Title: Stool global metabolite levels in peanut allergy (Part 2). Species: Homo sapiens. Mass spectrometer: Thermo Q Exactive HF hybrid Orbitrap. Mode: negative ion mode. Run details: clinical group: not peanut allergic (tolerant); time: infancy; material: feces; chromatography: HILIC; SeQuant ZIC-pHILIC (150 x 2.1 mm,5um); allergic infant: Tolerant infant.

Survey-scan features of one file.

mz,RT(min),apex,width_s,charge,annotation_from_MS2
177.0399,12.54,1.2e6,18,1,
122.0238,12.59,1.6e6,19,1,
166.0140,12.59,8.4e5,17,1,
218.0127,12.61,6.2e5,12,1,
145.0134,12.74,1.3e7,13,1,
101.0234,12.74,2.0e6,14,1,
163.0242,12.74,4.6e5,12,1,
232.0284,12.78,1.4e6,12,1,
103.0026,12.95,2.6e7,14,1,
133.0133,13.19,2.6e7,14,1,
115.0026,13.19,1.5e6,11,1,
193.0349,13.31,7.8e5,29,1,
203.0670,13.47,7.3e5,12,1,
217.1192,13.49,2.6e6,13,1,
245.1256,13.49,2.0e6,14,1,C9H17N4O4-
185.0087,13.53,1.1e6,13,1,
152.9856,13.55,1.8e6,12,1,
182.9964,13.58,5.2e5,13,1,
203.1034,14.28,1.0e6,15,1,
168.9806,14.42,5.6e5,11,1,
210.1246,14.56,3.7e6,32,1,
224.1403,14.67,1.9e6,30,1,
88.9870,14.75,8.9e6,18,1,
118.9411,14.95,5.4e5,16,-,
96.9590,14.97,9.0e6,14,-,
138.9698,14.97,3.0e6,9,1,
194.9271,14.97,6.5e5,8,-,
189.0400,15.07,1.0e6,7,1,
96.9686,15.17,4.7e5,687,-,
175.0243,15.32,1.6e7,15,1,
157.0136,15.32,8.0e5,13,1,
191.0193,15.32,5.5e5,17,1,
129.1024,15.74,8.4e5,24,1,
131.0817,17.57,6.1e5,23,1,
112.9363,18.77,4.6e5,13,-,
145.0974,19.28,1.1e7,22,1,
146.9651,19.36,7.3e5,531,-,
173.1038,20.32,2.1e6,28,1,
183.1121,20.38,5.8e5,22,-,
122.9666,26.28,1.6e6,34,1,
184.9674,26.28,1.1e6,31,-,
228.9317,26.28,5.8e5,107,-,
400.8679,26.28,4.1e5,85,-,
144.9746,26.32,3.8e6,84,1,
100.9845,26.35,6.7e6,85,-,
166.9567,26.35,1.9e6,35,-,
188.9388,26.35,1.3e6,40,1,
162.9594,26.35,8.9e5,36,-,
138.9407,27.64,8.1e5,43,1,
139.9746,27.66,5.8e6,31,1,
72.9686,27.66,1.9e6,23,-,
182.9307,27.66,1.3e6,44,-,
118.9567,27.66,8.5e5,31,-,
198.9048,27.68,5.4e6,25,-,
236.8610,27.68,3.5e6,22,1,
154.9147,27.68,1.8e6,24,1,
220.8869,27.68,1.2e6,31,-,
260.9057,27.70,2.0e6,23,1,
298.8615,27.70,7.3e5,22,1,
160.9486,27.72,1.6e7,32,1,
116.9585,27.72,1.4e7,32,1,
95.9846,27.72,3.3e6,31,-,
200.9029,27.72,5.8e5,23,-,
336.8173,27.74,6.6e5,20,-,
